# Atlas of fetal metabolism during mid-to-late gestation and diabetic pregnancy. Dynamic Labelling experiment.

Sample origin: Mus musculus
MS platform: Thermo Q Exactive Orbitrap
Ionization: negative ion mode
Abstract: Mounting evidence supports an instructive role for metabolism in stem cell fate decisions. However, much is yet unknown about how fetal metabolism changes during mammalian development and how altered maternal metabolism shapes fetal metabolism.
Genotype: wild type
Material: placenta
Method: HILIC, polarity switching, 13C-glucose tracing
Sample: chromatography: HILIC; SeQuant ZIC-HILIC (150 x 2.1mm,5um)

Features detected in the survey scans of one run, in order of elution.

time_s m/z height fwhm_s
722 326.8506 8.6e3 37
722 461.1586 7.8e3 40
722 207.9358 7.6e3 27
726 244.9049 8.6e4 173
726 280.9021 1.8e4 487
726 360.8870 1.7e4 129
726 108.0553 9.8e3 75
726 164.0452 8.5e3 37
726 100.9245 8.3e3 23
726 267.9572 8.1e3 23
726 292.1911 8.1e3 30
729 485.1973 8.7e4 23
729 209.0080 5.0e4 13
729 507.1789 1.4e4 20
729 426.9742 1.2e4 112
729 305.2147 9.2e3 61
729 442.8316 8.6e3 34
729 127.0135 7.8e3 30
729 281.1499 7.4e3 37
729 221.0809 7.1e3 40
729 144.0652 6.5e3 23
732 140.9767 1.4e5 452
732 345.1268 4.4e4 27
732 187.1188 2.4e4 20
732 367.1086 2.4e4 23
736 393.9556 1.8e4 142
736 456.8339 1.6e4 109
736 178.0531 1.2e4 99
736 202.9515 8.9e3 44
736 230.9352 8.1e3 64
739 199.1052 2.2e4 13
739 371.0412 2.1e4 17
739 382.8642 1.5e4 78
739 305.0699 1.4e4 17
739 157.0969 1.4e4 13
739 411.0337 1.2e4 13
739 185.9632 9.3e3 80
739 343.8699 8.9e3 37
739 109.0281 7.4e3 20
742 466.9667 8.5e3 54
742 235.1330 7.9e3 34
742 153.0908 7.6e3 13
746 320.8947 2.4e4 173
746 476.8176 1.2e4 61
746 434.8537 1.0e4 61
746 352.8612 8.5e3 17
746 215.0550 7.5e3 27
749 120.9950 1.9e4 74
749 482.8234 1.4e4 102
749 433.9478 1.3e4 106
749 416.8522 1.1e4 58
749 629.9022 1.1e4 64
749 377.1410 8.7e3 40
749 145.0856 8.3e3 20
752 194.9386 2.3e4 435
752 266.9285 1.4e4 109
752 180.9249 1.3e4 57
752 196.9276 1.2e4 119
752 292.8905 9.9e3 78
752 216.9333 9.6e3 47
752 234.9316 9.0e3 61
752 315.8845 8.9e3 44
752 478.8078 8.1e3 47
752 356.8661 7.8e3 24
756 342.8716 1.3e4 112
756 300.9159 9.9e3 71
756 253.9054 9.5e3 106
759 246.8971 1.6e4 60
763 379.9989 3.7e4 13
763 258.9203 2.3e4 543
763 184.9368 1.3e4 122
763 96.9913 1.2e4 599
763 233.9232 1.2e4 175
763 135.8934 9.8e3 40
763 271.2273 9.2e3 27
766 110.0234 1.7e5 13
766 407.9889 1.6e5 17
766 111.0074 1.3e5 13
766 159.5262 1.2e5 13
766 146.0445 1.2e5 13
766 128.5260 1.2e5 13
766 128.0339 1.0e5 17
766 134.8932 8.6e4 53
766 284.0405 7.0e4 13
766 406.9010 6.9e4 30
766 358.0172 3.9e4 13
766 462.0025 3.9e4 13
766 196.0601 3.7e4 13
766 173.0078 3.1e4 17
766 208.9334 2.8e4 27
766 136.8902 2.7e4 53
766 154.0495 1.9e4 27
766 210.9305 1.5e4 17
766 336.8981 1.4e4 30
766 388.8907 1.4e4 20
766 246.0564 1.3e4 56
769 262.1441 1.1e4 180
772 255.0389 1.2e4 112
772 264.1597 1.0e4 418
772 116.9195 1.0e4 16
776 203.0557 1.2e5 26
776 115.9193 9.7e4 238
776 319.0624 9.3e4 23
776 374.1331 3.8e4 23
776 327.0305 3.5e4 23
776 145.0906 3.1e4 20
776 141.0656 2.7e4 36
776 145.1018 2.3e4 23
776 631.0767 2.1e4 16
776 301.0645 1.9e4 19
776 393.0025 1.8e4 29
776 329.1585 1.7e4 16
776 455.1258 1.6e4 13
776 225.0822 1.5e4 13
776 457.0184 1.5e4 19
776 145.1045 1.4e4 16
776 340.0466 1.4e4 19
776 379.0400 1.4e4 16
776 349.0126 1.3e4 13
776 267.0357 1.2e4 16
776 200.1726 1.2e4 358
776 341.0569 1.2e4 16
776 671.0687 1.1e4 16
776 386.1809 1.1e4 259
776 583.0708 9.8e3 13
776 281.1497 9.1e3 26
779 291.0543 1.7e5 19
779 230.0748 1.2e5 23
779 397.0179 9.3e4 26
779 265.0563 7.4e4 19
779 459.1412 6.3e4 16
779 251.0617 5.9e4 19
779 223.0869 5.8e4 19
779 525.1124 5.3e4 16
779 356.1849 5.1e4 29
779 181.0580 5.0e4 23
779 300.0545 4.7e4 19
779 143.0812 4.5e4 29
779 287.0382 4.3e4 23
779 419.1487 4.2e4 13
779 205.0528 4.1e4 23
779 440.1046 4.0e4 23
779 334.1408 3.9e4 19
779 372.9995 3.7e4 26
779 263.0797 3.7e4 23
779 146.0940 3.5e4 23
779 565.1048 3.2e4 16
779 353.1771 3.1e4 13
779 269.0724 3.0e4 19
779 480.0968 2.9e4 26
779 307.0281 2.9e4 19
779 205.0763 2.9e4 16
779 412.9921 2.5e4 26
779 406.0183 2.2e4 26
779 477.1067 2.1e4 13
779 329.0513 2.0e4 23
779 363.0386 1.5e4 20
779 433.1429 1.4e4 13
779 369.0436 1.4e4 20
779 216.0878 1.2e4 49
779 165.0629 1.1e4 16
779 269.1023 1.0e4 30
779 586.0608 9.3e3 20
782 462.9899 5.9e4 32
782 337.1846 3.6e4 26
782 199.0687 2.2e4 26
782 546.0685 1.8e4 26
782 478.9636 1.8e4 29
782 432.9948 1.4e4 26
782 423.0055 1.2e4 16
786 229.0794 5.5e4 36
786 126.0546 3.0e4 85
786 210.0847 2.3e4 29
786 518.9560 1.2e4 23
786 235.1805 9.8e3 189
789 502.9824 2.9e4 33
789 568.9529 2.1e4 33
789 292.8905 1.1e4 43
789 135.0284 1.1e4 119
789 208.0967 9.7e3 209
792 194.0898 5.1e4 36
795 198.9531 2.8e4 749
795 194.9136 8.4e3 20
798 173.9562 4.7e4 338
798 370.8711 1.7e4 129
798 220.9174 1.3e4 133
798 229.9341 1.0e4 162
798 276.9307 7.3e3 36
802 146.9646 2.5e4 109
802 347.9865 1.3e4 199
802 361.0028 1.2e4 199
802 589.9094 1.2e4 23
802 293.8979 8.8e3 20
802 520.8078 8.2e3 17
805 156.9428 2.1e4 321
805 350.8593 1.0e4 20
805 156.9505 9.8e3 183
805 356.8660 9.3e3 30
805 332.8954 8.3e3 36
809 167.9431 7.3e3 33
